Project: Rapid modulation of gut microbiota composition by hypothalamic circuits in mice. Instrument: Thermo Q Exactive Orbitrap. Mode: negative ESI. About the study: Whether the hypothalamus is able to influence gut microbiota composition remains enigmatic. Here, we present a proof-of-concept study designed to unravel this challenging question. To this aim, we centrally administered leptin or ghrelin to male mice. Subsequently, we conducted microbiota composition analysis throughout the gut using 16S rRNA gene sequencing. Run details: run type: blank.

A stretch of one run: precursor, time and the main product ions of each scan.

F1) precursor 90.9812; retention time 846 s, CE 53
large | 86.045; 81.884; 71.946; 56.078; 61.938; 77.039; 67.006; 88.882; 69.980; 67.034; 61.935; 78.887; 61.020; 70.042

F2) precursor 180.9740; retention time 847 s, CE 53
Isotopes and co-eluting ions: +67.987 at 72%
large | 92.921; 112.987; 75.086; 101.345; 76.370; 104.616

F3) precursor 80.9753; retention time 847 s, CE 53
large | 68.644; 68.625; 77.838; 55.035; 65.420; 51.294; 62.450

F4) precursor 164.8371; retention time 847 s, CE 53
large | 78.960; 164.838; 84.726; 52.242; 58.089

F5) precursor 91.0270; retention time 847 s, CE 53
large | 53.553; 78.755; 75.810; 75.176; 50.220; 84.847

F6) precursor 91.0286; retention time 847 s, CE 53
large | 81.037; 66.991; 86.897; 66.076; 68.922; 71.002; 78.914; 72.036; 60.930; 61.951; 68.955

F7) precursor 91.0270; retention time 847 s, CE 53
large | 82.678; 64.657; 66.454; 62.196; 63.515; 75.034

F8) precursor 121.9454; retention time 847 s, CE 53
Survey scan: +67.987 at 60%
large | 61.988
medium | 62.062; 98.518; 54.493; 77.830

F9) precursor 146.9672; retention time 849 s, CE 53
large | 61.988

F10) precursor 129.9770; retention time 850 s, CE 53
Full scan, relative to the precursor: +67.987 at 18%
large | 61.988

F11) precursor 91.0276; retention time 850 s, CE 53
large | 56.597; 67.867; 51.200; 64.744; 53.365; 69.134; 52.718; 86.756; 56.770; 59.508

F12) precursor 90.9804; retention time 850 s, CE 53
large | 50.258; 72.435; 54.692; 51.195

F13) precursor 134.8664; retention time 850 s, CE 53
large | 134.867
medium | 92.027; 65.015; 89.026; 124.063

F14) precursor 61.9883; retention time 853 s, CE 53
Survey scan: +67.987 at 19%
large | 61.988

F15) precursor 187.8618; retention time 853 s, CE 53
large | 61.988; 141.870
medium | 159.880
small | 91.992; 187.863

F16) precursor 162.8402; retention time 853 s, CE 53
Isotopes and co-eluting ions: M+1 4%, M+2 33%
large | 162.841; 61.988
medium | 120.633; 91.993; 64.419; 139.713; 70.831

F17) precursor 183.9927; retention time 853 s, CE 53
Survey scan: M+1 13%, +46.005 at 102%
large | 68.996; 69.999
medium | 113.990; 91.990; 75.104; 69.065

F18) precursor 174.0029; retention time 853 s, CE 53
large | 61.988
medium | 160.292; 98.506; 95.833; 90.882
small | 66.092

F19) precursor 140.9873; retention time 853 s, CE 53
large | 75.509; 94.123; 86.013; 100.980; 95.302; 138.547; 69.157; 70.572

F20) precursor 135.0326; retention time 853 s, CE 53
large | 92.026; 135.033; 65.015
medium | 104.972; 89.025; 73.022

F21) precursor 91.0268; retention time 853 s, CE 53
large | 67.251

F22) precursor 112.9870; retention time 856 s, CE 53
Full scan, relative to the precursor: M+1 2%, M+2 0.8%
large | 68.996

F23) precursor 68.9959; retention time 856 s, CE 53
large | 61.807; 66.611; 59.512; 50.292

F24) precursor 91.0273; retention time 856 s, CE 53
large | 56.110; 58.644; 61.447; 66.559

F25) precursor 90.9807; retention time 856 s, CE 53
large | 71.427; 58.773; 56.767; 57.507

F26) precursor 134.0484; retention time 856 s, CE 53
large | 134.049; 107.038; 58.978; 58.077

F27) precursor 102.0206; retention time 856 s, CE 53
large | 91.991; 67.537; 55.035

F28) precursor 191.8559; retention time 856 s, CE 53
large | 61.989; 163.875
medium | 97.089; 145.864; 100.919

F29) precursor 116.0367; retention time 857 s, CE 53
large | 91.992; 87.653; 86.697; 109.741; 110.577

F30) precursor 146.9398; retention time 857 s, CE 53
large | 61.988

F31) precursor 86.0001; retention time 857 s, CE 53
large | 52.049; 56.095; 71.935; 58.060

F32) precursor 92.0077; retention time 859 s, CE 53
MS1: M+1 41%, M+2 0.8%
large | 50.933; 86.879; 86.702; 57.240

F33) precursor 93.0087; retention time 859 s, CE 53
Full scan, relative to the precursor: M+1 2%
large | 93.010; 85.993; 57.453

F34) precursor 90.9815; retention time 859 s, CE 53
large | 77.549; 59.768; 78.292

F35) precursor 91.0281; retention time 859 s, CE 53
large | 66.961; 51.320

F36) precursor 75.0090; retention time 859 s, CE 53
large | 75.009
medium | 55.539; 50.283

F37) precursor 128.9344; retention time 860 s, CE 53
large | 84.944; 53.205; 68.257; 80.804

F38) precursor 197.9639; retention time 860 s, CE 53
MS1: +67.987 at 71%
large | 61.988
small | 68.996; 75.905; 61.359; 84.679; 131.504; 74.378; 103.816; 79.598

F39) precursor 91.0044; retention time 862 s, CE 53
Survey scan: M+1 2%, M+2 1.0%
large | 75.217; 65.515

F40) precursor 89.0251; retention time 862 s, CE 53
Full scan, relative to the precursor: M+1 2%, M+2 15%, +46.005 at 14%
large | 89.025
small | 77.716; 54.783; 79.229; 54.163

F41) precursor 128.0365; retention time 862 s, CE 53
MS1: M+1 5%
large | 128.037
small | 91.991; 87.498; 78.995; 53.527

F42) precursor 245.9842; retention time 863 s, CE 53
large | 61.988

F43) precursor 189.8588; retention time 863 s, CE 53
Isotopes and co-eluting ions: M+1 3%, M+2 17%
large | 61.988; 143.866; 161.877
small | 110.009; 182.920

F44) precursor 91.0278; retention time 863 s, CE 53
large | 51.190; 59.241; 54.909

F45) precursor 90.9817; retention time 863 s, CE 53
large | 86.703; 60.437; 54.984; 74.201; 51.018

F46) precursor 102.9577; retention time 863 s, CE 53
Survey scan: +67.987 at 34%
large | 62.978; 59.834; 95.520; 101.189; 67.510; 60.244

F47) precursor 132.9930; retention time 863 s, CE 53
large | 68.996; 91.989
medium | 91.994; 57.051; 53.030; 52.042

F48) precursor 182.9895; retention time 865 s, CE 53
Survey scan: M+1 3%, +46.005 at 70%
large | 68.996
medium | 112.987

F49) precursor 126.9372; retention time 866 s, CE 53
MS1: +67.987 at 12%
large | 82.947
medium | 91.993; 57.064

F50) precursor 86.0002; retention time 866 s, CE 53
large | 86.000
medium | 82.160; 51.905; 73.334; 57.304

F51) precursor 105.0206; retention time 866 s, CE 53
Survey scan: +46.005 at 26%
large | 59.014
medium | 91.992; 53.932; 65.060

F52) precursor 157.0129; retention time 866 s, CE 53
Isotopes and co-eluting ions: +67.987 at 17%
large | 89.025; 117.020; 81.059

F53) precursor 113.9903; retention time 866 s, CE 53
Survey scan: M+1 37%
large | 108.174; 69.368; 69.418

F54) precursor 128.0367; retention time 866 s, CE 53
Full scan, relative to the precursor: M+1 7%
large | 84.944; 125.077; 91.989; 116.113; 100.077

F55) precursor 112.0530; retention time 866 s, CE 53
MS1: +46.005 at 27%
large | 112.053; 71.499
medium | 88.464; 87.918; 78.879; 56.695

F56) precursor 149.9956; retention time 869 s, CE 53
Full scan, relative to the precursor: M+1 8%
large | 78.331; 70.457; 72.022

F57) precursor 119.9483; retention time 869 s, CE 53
large | 61.988

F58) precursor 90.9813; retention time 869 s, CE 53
large | 82.109; 76.036; 67.094; 76.023; 66.903

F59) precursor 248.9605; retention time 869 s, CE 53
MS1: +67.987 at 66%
large | 142.737; 199.205; 92.921; 110.914; 64.258

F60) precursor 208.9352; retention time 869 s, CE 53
large | 69.617; 184.837; 77.435; 59.941; 62.741; 74.896

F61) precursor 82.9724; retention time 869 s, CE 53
large | 70.904; 68.361

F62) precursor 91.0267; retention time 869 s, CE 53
large | 65.915; 80.749; 68.653; 67.186

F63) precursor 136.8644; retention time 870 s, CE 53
large | 136.864; 93.035; 104.382; 135.204; 80.775
medium | 78.722; 63.266; 53.212

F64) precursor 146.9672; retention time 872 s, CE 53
large | 61.988

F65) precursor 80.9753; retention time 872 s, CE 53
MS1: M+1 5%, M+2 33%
large | 70.389; 69.361; 60.035

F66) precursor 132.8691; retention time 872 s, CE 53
large | 132.869; 68.996
medium | 103.653; 61.608; 52.180
small | 57.458

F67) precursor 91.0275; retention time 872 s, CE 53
large | 85.116; 87.213; 76.656; 68.870; 78.762

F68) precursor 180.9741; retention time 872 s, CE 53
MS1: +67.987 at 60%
large | 91.991; 92.921; 160.073; 68.950

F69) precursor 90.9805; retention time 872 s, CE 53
large | 57.917; 59.272; 73.854; 53.136

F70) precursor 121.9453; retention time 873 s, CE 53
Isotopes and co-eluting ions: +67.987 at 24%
large | 61.988
medium | 91.992; 107.077; 79.991; 79.945

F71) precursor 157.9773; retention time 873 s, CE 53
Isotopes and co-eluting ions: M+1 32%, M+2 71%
large | 61.988
medium | 91.991; 83.484; 84.654; 50.443; 97.721; 70.120
small | 94.680

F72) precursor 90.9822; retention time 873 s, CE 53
large | 53.164; 53.589; 62.977; 54.852; 65.727; 65.197

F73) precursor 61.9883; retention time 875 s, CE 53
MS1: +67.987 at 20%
large | 61.988

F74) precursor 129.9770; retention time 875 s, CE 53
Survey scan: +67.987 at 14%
large | 61.988

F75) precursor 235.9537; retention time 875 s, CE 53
large | 61.988

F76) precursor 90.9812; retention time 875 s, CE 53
large | 85.322; 67.217; 83.515; 52.612; 52.820

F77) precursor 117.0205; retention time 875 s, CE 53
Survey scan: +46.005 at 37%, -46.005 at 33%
large | 73.030; 99.927
medium | 81.375; 85.703; 87.266; 62.324; 79.029; 56.408; 62.128; 50.255; 50.731

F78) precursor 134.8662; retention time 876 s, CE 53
large | 134.867; 92.027
medium | 65.015

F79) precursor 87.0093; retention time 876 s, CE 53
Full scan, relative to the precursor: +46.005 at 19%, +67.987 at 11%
large | 73.327; 70.071

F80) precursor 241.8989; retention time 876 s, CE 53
large | 103.921; 61.989
small | 107.006; 108.116; 76.993; 55.962

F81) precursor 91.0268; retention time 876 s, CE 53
large | 78.739; 67.419; 87.978; 54.892; 71.418; 53.400

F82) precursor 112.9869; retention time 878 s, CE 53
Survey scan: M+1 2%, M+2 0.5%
large | 68.996

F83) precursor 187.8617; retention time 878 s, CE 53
large | 61.988; 141.869; 159.880
small | 187.862

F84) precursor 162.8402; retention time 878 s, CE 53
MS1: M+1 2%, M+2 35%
large | 162.841; 61.988
medium | 101.031; 94.023; 91.990; 114.117; 121.024; 74.010; 69.088

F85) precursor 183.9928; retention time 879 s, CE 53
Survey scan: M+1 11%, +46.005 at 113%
large | 68.996; 69.999
medium | 113.991
small | 95.981; 69.996; 57.015

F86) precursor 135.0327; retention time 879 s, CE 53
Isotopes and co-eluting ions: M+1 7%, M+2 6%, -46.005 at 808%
large | 92.026; 135.033; 65.015
medium | 89.025; 66.010; 91.990; 72.002

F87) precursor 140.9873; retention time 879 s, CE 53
large | 91.993; 92.984; 114.303; 85.798; 67.065; 55.549; 59.723

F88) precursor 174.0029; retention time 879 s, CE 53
large | 61.988
small | 90.952; 71.078; 55.076

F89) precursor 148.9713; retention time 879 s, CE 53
large | 63.993; 61.988; 91.991
medium | 119.006; 144.810

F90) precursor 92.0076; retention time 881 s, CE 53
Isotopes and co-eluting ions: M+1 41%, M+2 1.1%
large | 66.653; 83.857; 68.700

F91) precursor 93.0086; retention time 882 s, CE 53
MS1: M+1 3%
large | 65.015; 86.718; 61.838; 67.910; 52.726; 52.891
